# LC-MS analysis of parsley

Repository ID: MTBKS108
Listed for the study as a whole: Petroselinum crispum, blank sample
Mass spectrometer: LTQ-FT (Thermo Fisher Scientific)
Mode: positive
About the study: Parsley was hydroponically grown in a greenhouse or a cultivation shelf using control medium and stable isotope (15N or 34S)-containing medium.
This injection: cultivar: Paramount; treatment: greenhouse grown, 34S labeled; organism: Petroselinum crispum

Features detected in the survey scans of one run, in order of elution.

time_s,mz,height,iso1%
5783,718.4689,3.0e4,-
5801,554.1767,1.1e4,-
5836,613.4824,1.3e4,-
5836,380.2266,4.7e3,-
5855,759.1116,5.8e3,-
5873,630.5102,1.8e4,-
5873,667.6035,1.1e4,-
5873,639.5577,8.6e3,-
5873,718.5254,7.6e3,-
5889,796.5253,8.8e4,62
5889,864.5273,2.4e4,-
5889,550.3336,7.0e3,-
5907,758.8369,1.0e4,50
5907,760.0589,5.1e3,-
5925,518.3464,1.3e4,-
5942,760.1689,3.8e3,-
5960,617.4176,2.7e5,-
5960,205.1951,5.8e4,14
5960,758.1397,5.3e3,-
5978,518.3003,1.2e6,-
5978,599.4104,4.6e5,44
5978,633.4155,2.7e5,39
5978,700.4647,1.7e5,43
5978,581.3993,7.3e4,43
5978,299.2007,5.6e4,-
5978,631.4031,2.5e4,-
5978,672.3741,2.2e4,-
5994,736.4914,1.9e4,-
5994,547.6021,1.0e4,-
6012,794.5073,4.4e5,48
6012,836.5557,9.3e4,44
6012,566.3124,8.3e4,-
6012,583.4172,6.3e4,-
6012,762.5963,1.6e4,-
6012,591.5002,8.3e3,-
6030,758.5702,4.3e6,46
6030,615.4056,1.6e6,43
6030,784.5871,1.2e5,53
6030,717.5241,2.0e4,-
6030,758.2525,9.5e3,-
6030,758.3105,7.0e3,-
6030,312.3635,5.7e3,-
6045,266.2327,5.2e4,-
6045,546.5975,2.7e4,-
6045,628.1949,1.8e4,53
6045,198.1852,1.5e4,-
6045,632.4024,1.4e4,-
6045,758.0873,7.7e3,-
6063,619.4341,2.9e5,32
6063,395.3678,4.1e4,28
6063,716.4382,1.9e4,-
6082,910.6499,2.1e5,57
6095,1070.8573,6.9e5,73
6095,618.4276,3.8e5,-
6095,745.4906,2.1e5,-
6095,601.4224,1.1e5,35
6095,758.3964,6.6e4,45
6095,569.5155,5.0e4,-
6095,704.5300,1.4e4,-
6106,643.5868,9.1e4,46
6106,595.5316,8.3e4,39
6106,666.6056,7.4e4,59
6106,267.2109,5.3e4,-
6106,503.3181,1.6e4,-
6106,392.2294,1.5e4,-
6118,708.4218,8.4e6,-
6118,936.6640,2.8e5,53
6118,680.4821,2.8e5,49
6118,663.4555,1.6e5,-
6118,763.5190,5.6e4,-
6134,694.4974,1.1e5,47
6134,750.5245,7.3e4,65
6134,764.5348,6.3e4,-
6134,721.5148,4.5e4,-
6164,822.5403,1.3e5,-
6199,838.5552,1.4e5,53
6199,859.4776,3.2e4,-
6215,617.4211,1.9e6,43
6215,639.4031,1.7e5,-
6215,784.5973,4.2e4,50
6215,599.5763,2.1e4,-
6232,599.4100,1.0e7,50
6232,615.4059,6.4e5,48
6232,610.1857,5.1e5,59
6232,435.2902,3.5e5,35
6232,565.4053,1.5e5,-
6232,633.4157,8.5e4,-
6232,645.4165,7.5e4,-
6232,661.4110,5.1e4,-
6232,631.4019,4.3e4,-
6232,650.4177,2.6e4,-
6232,271.1881,2.2e4,-
6232,857.4955,1.6e4,-
6250,547.5970,1.1e4,-
6264,505.3320,2.2e6,36
6283,583.4158,5.1e5,-
6283,584.4200,3.4e5,-
